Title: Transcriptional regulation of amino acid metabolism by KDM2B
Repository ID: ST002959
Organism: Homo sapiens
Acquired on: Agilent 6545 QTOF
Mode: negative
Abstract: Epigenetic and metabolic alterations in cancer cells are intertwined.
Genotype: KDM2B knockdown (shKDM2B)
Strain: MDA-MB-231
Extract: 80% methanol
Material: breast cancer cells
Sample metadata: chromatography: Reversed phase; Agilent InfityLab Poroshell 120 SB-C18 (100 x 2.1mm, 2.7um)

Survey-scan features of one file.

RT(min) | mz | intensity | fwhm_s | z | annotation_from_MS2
12.66 | 207.102 | 7.6e5 | 7 | 1 |
12.71 | 881.526 | 6.0e5 | 4 | 1 |
12.75 | 253.144 | 4.8e5 | 4 | 1 |
12.87 | 391.001 | 4.0e5 | 108 | - |
12.87 | 455.014 | 3.2e5 | 114 | - |
12.88 | 242.176 | 3.4e7 | 5 | 1 | C13H24NO3-
12.88 | 278.153 | 7.6e5 | 4 | 1 |
12.88 | 310.164 | 6.0e5 | 5 | 1 |
12.91 | 423.007 | 3.6e5 | 123 | - |
12.99 | 881.526 | 1.1e6 | 5 | 1 |
13.18 | 420.252 | 2.2e7 | 5 | 1 |
13.18 | 374.246 | 3.8e6 | 5 | 1 |
13.18 | 410.223 | 1.5e6 | 5 | 1 |
13.31 | 229.144 | 2.1e6 | 4 | 1 |
13.52 | 239.128 | 3.6e5 | 4 | 1 |
13.65 | 309.171 | 1.1e6 | 4 | 1 |
13.67 | 293.176 | 8.7e5 | 4 | 1 |
13.74 | 256.192 | 3.8e5 | 5 | 1 |
13.78 | 375.052 | 4.0e6 | 4 | 1 |
13.78 | 329.047 | 1.1e6 | 4 | 1 |
13.82 | 293.176 | 7.0e5 | 4 | 1 |
13.82 | 315.181 | 6.5e5 | 5 | 1 | C16H27O6-
13.84 | 224.093 | 4.3e5 | 5 | 1 |
13.95 | 194.082 | 7.6e5 | 5 | - |
14.14 | 243.160 | 2.5e6 | 4 | 1 |
14.14 | 514.285 | 7.9e5 | 5 | 1 |
14.22 | 405.098 | 7.7e5 | 4 | 1 |
14.28 | 285.126 | 7.1e5 | 6 | 1 |
14.50 | 270.207 | 6.8e5 | 4 | 1 |
14.57 | 349.072 | 7.4e6 | 4 | 1 |
14.57 | 395.077 | 1.3e6 | 4 | 1 |
14.66 | 327.164 | 4.2e5 | 5 | 1 |
14.70 | 179.009 | 4.1e5 | 4 | 1 |
14.78 | 266.104 | 3.3e5 | 4 | 1 |
14.87 | 257.176 | 6.5e5 | 4 | 1 |
14.87 | 481.131 | 3.4e5 | 5 | 1 |
14.94 | 347.093 | 5.2e5 | 4 | 1 |
14.94 | 365.067 | 4.1e5 | 5 | 1 |
14.95 | 387.286 | 5.0e5 | 4 | 1 |
15.11 | 277.181 | 4.5e5 | 4 | 1 |
15.16 | 233.155 | 3.3e5 | 4 | 1 |
15.19 | 425.104 | 1.6e7 | 4 | 1 |
15.27 | 234.186 | 1.0e6 | 4 | 1 |
15.27 | 313.169 | 7.6e5 | 4 | 1 |
15.28 | 277.192 | 8.9e6 | 4 | 1 |
15.28 | 323.197 | 2.4e6 | 4 | 1 |
15.30 | 275.166 | 9.2e5 | 4 | 1 |
15.48 | 221.154 | 9.6e5 | 4 | 1 |
15.49 | 271.192 | 5.9e5 | 4 | 1 |
15.52 | 423.125 | 5.9e5 | 5 | 1 |
15.60 | 469.094 | 3.6e5 | 6 | 1 |
15.68 | 305.187 | 2.6e6 | 4 | 1 |
15.68 | 351.193 | 7.1e5 | 4 | 1 |
15.68 | 501.136 | 6.1e5 | 5 | 1 |
15.68 | 341.164 | 3.5e5 | 4 | 1 |
15.95 | 250.145 | 4.2e5 | 4 | - |
16.00 | 265.148 | 1.0e7 | 6 | 1 |
16.03 | 291.160 | 3.2e5 | 7 | 1 |
16.04 | 285.207 | 4.5e5 | 4 | 1 |
16.14 | 271.228 | 5.7e5 | 7 | 1 |
16.20 | 276.161 | 4.4e5 | 4 | 1 |
16.20 | 415.319 | 3.3e5 | 4 | 1 |
16.27 | 297.153 | 1.8e6 | 14 | 1 |
16.39 | 243.196 | 3.9e5 | 4 | 1 |
16.53 | 309.174 | 1.1e6 | 5 | 1 |
16.69 | 279.164 | 5.3e5 | 6 | 1 |
16.74 | 377.200 | 5.4e5 | 4 | 1 |
16.80 | 353.201 | 5.3e5 | 5 | 1 |
16.90 | 257.212 | 5.0e5 | 4 | 1 | C15H29O3-
16.93 | 311.169 | 3.8e6 | 16 | 1 |
17.01 | 269.213 | 5.0e5 | 4 | 1 |
17.01 | 299.260 | 4.3e5 | 10 | 1 |
17.26 | 473.283 | 4.7e5 | 13 | 1 |
17.35 | 293.179 | 2.7e6 | 6 | 1 |
17.36 | 271.228 | 2.5e6 | 3 | 1 | C16H31O3-
17.55 | 325.185 | 3.2e6 | 12 | 1 |
17.65 | 271.228 | 1.2e6 | 5 | 1 |
17.73 | 162.838 | 4.0e5 | 143 | - |
17.78 | 285.244 | 4.3e5 | 4 | 1 | C17H33O3-
17.88 | 337.205 | 4.0e5 | 6 | 1 |
17.90 | 297.243 | 4.6e5 | 4 | 1 |
17.91 | 536.388 | 3.9e5 | 70 | - |
18.02 | 457.372 | 1.1e6 | 45 | 1 |
18.03 | 307.195 | 4.7e5 | 7 | 1 |
18.10 | 535.387 | 1.1e6 | 65 | - |
18.11 | 549.401 | 4.2e5 | 61 | - |
18.15 | 160.841 | 4.6e5 | 143 | - |
18.21 | 299.260 | 1.7e6 | 4 | 1 |
18.21 | 339.200 | 1.0e6 | 12 | 1 |
18.27 | 283.264 | 3.4e5 | 7 | 1 |
18.47 | 247.059 | 4.8e5 | 25 | - |
18.59 | 276.054 | 2.0e6 | 49 | - |
18.59 | 290.069 | 5.3e5 | 41 | - |
18.61 | 277.050 | 1.4e6 | 43 | 1 |
18.61 | 140.993 | 4.8e5 | 355 | - |
18.61 | 291.066 | 3.8e5 | 34 | - |
18.61 | 245.066 | 3.6e5 | 39 | - |
18.61 | 289.073 | 3.4e5 | 41 | - |
18.62 | 246.062 | 6.8e5 | 42 | - |
18.62 | 274.061 | 4.3e5 | 46 | - |
